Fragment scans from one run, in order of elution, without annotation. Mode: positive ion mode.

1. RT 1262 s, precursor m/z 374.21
228.099 (999), 356.170 (834), 316.065 (827), 357.211 (644), 355.366 (581), 340.088 (545), 341.238 (452), 313.196 (358), 315.136 (333), 249.186 (320), 329.181 (319), 262.232 (296), 213.061 (263), 299.198 (249), 317.241 (249), 284.706 (225), 270.310 (220), 342.213 (218), 337.379 (213), 261.172 (212), 191.070 (212), 305.151 (198)

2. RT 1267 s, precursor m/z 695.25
693.512 (999), 661.691 (742), 635.382 (465), 663.585 (365), 662.766 (348), 412.196 (343), 633.577 (316), 413.054 (295), 636.396 (273), 676.569 (269), 677.450 (267), 634.443 (260), 625.918 (241), 525.414 (235), 616.250 (229), 569.176 (219), 549.288 (209), 283.349 (202), 387.218 (197), 657.614 (190), 627.152 (185), 619.356 (166)

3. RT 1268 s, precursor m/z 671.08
389.174 (999), 603.044 (101), 305.273 (96), 653.139 (96), 611.580 (87), 613.394 (71), 311.363 (69), 637.465 (60), 652.057 (56), 639.532 (48), 669.387 (47), 283.177 (42), 264.101 (36), 415.307 (35), 535.178 (33), 448.419 (31), 315.101 (31), 326.871 (31), 545.355 (30), 642.271 (29), 601.990 (29), 640.463 (27)

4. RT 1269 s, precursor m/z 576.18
544.334 (999), 533.284 (579), 517.423 (561), 557.405 (420), 507.082 (411), 559.362 (345), 507.963 (274), 439.109 (268), 515.434 (265), 558.397 (249), 490.753 (229), 502.347 (228), 543.363 (217), 529.439 (164), 455.451 (160), 530.315 (151), 539.303 (128), 501.299 (126), 487.481 (117), 463.116 (115), 430.146 (112), 387.235 (110)

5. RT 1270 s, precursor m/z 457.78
345.223 (999), 439.277 (501), 331.130 (489), 399.148 (376), 440.340 (356), 389.332 (335), 373.089 (333), 327.229 (326), 329.213 (319), 330.338 (313), 441.300 (303), 301.254 (294), 390.186 (276), 425.247 (260), 316.935 (232), 369.347 (229), 372.141 (228), 397.347 (222), 413.258 (220), 438.315 (206), 346.321 (200), 325.225 (198)

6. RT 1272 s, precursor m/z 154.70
136.056 (999), 126.978 (996), 137.928 (231), 98.991 (172), 109.136 (50), 98.121 (38), 109.992 (36), 121.959 (36), 110.957 (35), 122.958 (33), 114.081 (24)

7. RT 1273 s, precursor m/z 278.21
221.203 (999), 261.181 (507), 219.100 (425), 150.989 (367), 201.122 (330), 164.995 (309), 203.173 (226), 247.090 (218), 191.076 (184), 232.930 (155), 249.172 (148), 217.252 (139), 181.095 (135), 177.222 (132), 231.018 (128), 246.264 (107), 262.061 (104), 150.114 (102), 202.225 (100), 245.273 (92), 179.120 (86), 259.166 (85)

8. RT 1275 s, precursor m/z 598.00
580.064 (999), 534.017 (643), 435.157 (615), 529.931 (308), 408.014 (236), 551.005 (206), 528.861 (195), 579.342 (181), 581.082 (180), 409.196 (179), 436.353 (178), 552.114 (144), 472.033 (140), 535.043 (136), 461.873 (114), 509.344 (114), 565.410 (106), 278.045 (104), 453.260 (103), 460.894 (101), 277.079 (94), 513.081 (94)

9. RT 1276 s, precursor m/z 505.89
437.030 (999), 447.376 (497), 487.486 (309), 437.945 (280), 473.400 (240), 368.964 (228), 445.333 (221), 461.242 (198), 488.521 (195), 421.238 (174), 458.978 (166), 430.394 (149), 415.032 (146), 443.330 (138), 446.465 (133), 459.834 (129), 462.307 (120), 393.227 (119), 444.213 (105), 448.277 (101), 355.165 (95), 486.570 (84)

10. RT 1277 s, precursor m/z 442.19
315.233 (999), 372.962 (576), 134.954 (572), 374.067 (478), 399.287 (382), 423.263 (354), 424.255 (329), 425.216 (329), 316.180 (260), 329.222 (258), 381.227 (248), 305.022 (240), 409.296 (185), 383.324 (174), 405.185 (164), 396.030 (154), 375.256 (149), 306.045 (148), 358.005 (147), 382.314 (147), 395.135 (146), 357.118 (133)

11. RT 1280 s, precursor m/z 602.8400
574.231 (999), 528.149 (802), 498.275 (496), 477.170 (302), 529.261 (283), 575.259 (266), 534.171 (245), 530.312 (233), 482.078 (212), 543.416 (193), 585.292 (182), 430.210 (173), 484.244 (163), 384.220 (147), 305.191 (135), 584.378 (134), 583.379 (128), 499.318 (126), 512.102 (125), 557.397 (123), 431.349 (121), 467.113 (114)

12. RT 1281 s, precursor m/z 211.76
193.162 (999), 194.223 (326), 179.153 (241), 167.139 (233), 183.076 (207), 169.199 (179), 165.143 (174), 123.120 (161), 168.062 (143), 129.104 (137), 155.011 (120), 109.056 (111), 140.926 (108), 195.234 (88), 127.103 (86), 150.024 (86), 138.988 (84), 98.881 (82), 177.011 (74), 148.142 (72), 93.128 (72), 184.041 (72)

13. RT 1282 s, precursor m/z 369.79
301.339 (999), 351.082 (230), 327.137 (176), 311.095 (151), 352.068 (146), 310.042 (139), 324.333 (127), 337.343 (124), 256.963 (112), 191.131 (97), 300.736 (94), 325.206 (89), 308.121 (88), 281.167 (75), 309.105 (67), 241.269 (64), 352.967 (59), 233.227 (58), 235.113 (56), 214.117 (56), 328.162 (54), 333.309 (53)

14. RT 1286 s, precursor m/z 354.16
208.043 (999), 206.095 (820), 293.009 (633), 335.157 (554), 325.964 (440), 321.285 (383), 295.250 (369), 207.119 (295), 336.306 (237), 283.231 (223), 337.217 (205), 265.139 (200), 310.235 (168), 285.997 (162), 285.093 (138), 223.252 (131), 267.151 (125), 296.237 (113), 327.083 (109), 235.108 (102), 309.147 (102), 307.059 (91)

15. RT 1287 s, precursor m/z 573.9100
437.166 (999), 504.989 (834), 555.396 (778), 515.463 (645), 506.116 (640), 528.373 (533), 514.253 (469), 513.115 (445), 556.338 (406), 462.114 (316), 461.138 (285), 541.442 (272), 427.074 (261), 527.731 (221), 511.829 (207), 438.184 (205), 526.764 (197), 433.363 (196), 539.009 (195), 554.653 (191), 542.294 (184), 311.334 (183)

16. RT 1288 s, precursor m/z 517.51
459.385 (999), 499.284 (880), 470.112 (648), 371.084 (580), 391.113 (552), 457.173 (529), 405.171 (440), 444.281 (393), 498.197 (390), 438.258 (372), 485.237 (359), 443.248 (356), 449.103 (352), 448.171 (338), 349.356 (299), 471.202 (295), 473.340 (294), 484.149 (287), 472.269 (239), 458.121 (235), 456.068 (220), 369.137 (215)

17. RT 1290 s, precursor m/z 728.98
699.273 (999), 700.309 (901), 653.162 (455), 669.583 (347), 623.263 (330), 655.338 (225), 654.279 (223), 668.563 (160), 709.565 (155), 430.298 (151), 624.298 (141), 607.163 (124), 373.164 (118), 727.471 (106), 683.509 (101), 710.685 (95), 656.300 (93), 433.179 (88), 670.395 (88), 615.985 (86), 477.338 (85), 305.111 (82)

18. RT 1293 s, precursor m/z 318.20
170.018 (999), 191.121 (980), 202.941 (795), 207.998 (638), 261.197 (633), 219.207 (560), 300.889 (400), 299.180 (389), 302.039 (362), 273.088 (357), 165.118 (317), 185.943 (221), 245.202 (219), 170.986 (214), 144.038 (176), 248.963 (174), 287.079 (168), 182.146 (153), 130.162 (151), 253.057 (128), 168.063 (122), 204.193 (115)

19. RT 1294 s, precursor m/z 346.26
199.936 (999), 313.181 (339), 328.248 (302), 177.118 (299), 287.178 (255), 327.072 (218), 299.023 (206), 233.081 (198), 301.162 (194), 285.157 (185), 164.030 (172), 315.233 (164), 214.150 (151), 309.219 (146), 219.199 (143), 329.306 (139), 191.086 (137), 271.118 (112), 208.012 (110), 273.272 (108), 133.900 (101), 247.121 (99)

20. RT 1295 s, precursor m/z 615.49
557.191 (999), 597.522 (133), 598.444 (59), 555.367 (54), 596.557 (50), 543.095 (48), 571.515 (47), 583.336 (45), 332.267 (43), 331.224 (43), 582.378 (43), 570.481 (34), 572.466 (32), 502.226 (31), 557.823 (30), 558.508 (30), 554.754 (29), 429.364 (27), 553.638 (25), 584.439 (24), 414.995 (24), 309.224 (23)

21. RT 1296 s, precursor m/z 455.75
261.119 (999), 326.194 (884), 330.064 (525), 423.215 (362), 438.223 (344), 437.307 (322), 409.080 (208), 329.396 (208), 315.250 (207), 201.005 (195), 422.221 (184), 436.453 (163), 367.151 (147), 387.078 (125), 395.332 (122), 343.172 (106), 397.409 (104), 419.358 (101), 202.145 (96), 424.287 (89), 396.348 (89), 312.169 (81)

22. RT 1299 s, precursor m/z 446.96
305.238 (999), 419.255 (590), 411.357 (572), 389.307 (514), 418.200 (461), 397.203 (440), 398.270 (236), 413.347 (189), 387.271 (182), 420.252 (170), 429.354 (137), 264.272 (133), 414.359 (132), 385.444 (126), 415.379 (123), 333.222 (121), 164.066 (110), 289.113 (103), 372.374 (93), 430.037 (93), 390.336 (84), 384.274 (79)

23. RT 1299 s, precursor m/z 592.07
574.937 (999), 560.162 (881), 546.210 (641), 559.286 (565), 518.355 (533), 573.608 (519), 533.353 (460), 549.336 (400), 517.602 (351), 523.024 (329), 531.444 (290), 309.280 (282), 455.521 (251), 506.876 (250), 545.288 (247), 532.337 (232), 547.308 (221), 561.496 (220), 308.307 (203), 417.337 (191), 305.145 (188), 503.358 (187)

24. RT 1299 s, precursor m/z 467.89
435.142 (999), 449.501 (694), 409.155 (430), 393.185 (377), 423.227 (343), 379.407 (309), 448.704 (263), 383.146 (258), 325.179 (188), 408.347 (184), 451.349 (178), 355.117 (163), 453.152 (160), 327.165 (151), 454.108 (151), 425.112 (149), 422.132 (148), 411.348 (145), 267.133 (143), 424.376 (143), 322.771 (142), 420.961 (136)

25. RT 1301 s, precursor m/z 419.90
345.096 (999), 391.132 (793), 361.282 (661), 401.280 (536), 387.265 (461), 293.039 (390), 392.278 (350), 351.008 (293), 352.128 (277), 294.121 (246), 346.109 (243), 402.193 (240), 359.274 (207), 373.067 (189), 388.335 (184), 315.302 (177), 375.181 (174), 331.361 (167), 393.257 (164), 335.073 (148), 374.154 (136), 360.134 (127)

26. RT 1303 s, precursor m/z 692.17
623.080 (999), 631.420 (530), 554.994 (519), 624.021 (504), 632.570 (388), 633.518 (375), 645.117 (373), 659.425 (371), 646.097 (340), 606.965 (318), 555.972 (295), 673.612 (294), 690.624 (294), 674.635 (238), 624.993 (236), 647.410 (235), 630.613 (211), 614.604 (204), 541.163 (194), 578.963 (186), 607.912 (180), 538.960 (178)

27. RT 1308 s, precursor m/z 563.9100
495.127 (999), 505.371 (742), 495.996 (629), 545.377 (500), 518.022 (497), 531.236 (467), 504.286 (438), 546.612 (431), 478.945 (332), 517.006 (292), 519.264 (279), 427.123 (273), 476.934 (247), 427.962 (242), 506.935 (221), 451.008 (215), 532.545 (210), 502.720 (193), 503.420 (186), 417.176 (176), 496.936 (174), 544.710 (147)

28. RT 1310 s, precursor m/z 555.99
527.208 (999), 528.197 (251), 451.248 (135), 483.261 (55), 305.106 (55), 499.244 (45), 430.298 (39), 498.253 (38), 529.202 (38), 537.443 (36), 465.229 (30), 486.892 (26), 488.107 (24), 509.391 (23), 452.255 (22)

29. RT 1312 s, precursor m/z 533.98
465.151 (999), 516.262 (657), 515.375 (603), 475.291 (442), 474.127 (286), 473.313 (206), 488.146 (206), 466.057 (204), 514.699 (200), 517.324 (196), 501.395 (196), 487.118 (185), 396.968 (168), 421.194 (152), 489.453 (135), 445.388 (133), 365.277 (105), 472.431 (99), 397.973 (98), 408.253 (90), 502.382 (82), 393.148 (79)

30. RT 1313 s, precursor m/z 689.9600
629.439 (999), 622.108 (695), 631.354 (617), 621.124 (606), 671.465 (481), 630.272 (477), 628.728 (450), 553.268 (384), 554.159 (368), 503.415 (362), 657.470 (320), 670.441 (318), 644.048 (297), 658.498 (293), 643.031 (292), 552.391 (275), 672.506 (271), 620.201 (258), 578.186 (257), 577.114 (235), 656.584 (225), 527.339 (213)

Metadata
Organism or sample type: Mus musculus
Acquired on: LTQ FT
Preparation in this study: Tissue sections analysed by nanospray desorption electrospray ionization (nanoDESI) on LTQ FT with data-dependent acquisition; various spray solvents (methanol, acetonitrile, acetone, ethyl acetate) and m/z ranges.
Material: trunk tissue section
Study: mouse embryo tissue section nanoDESI data dependent collection
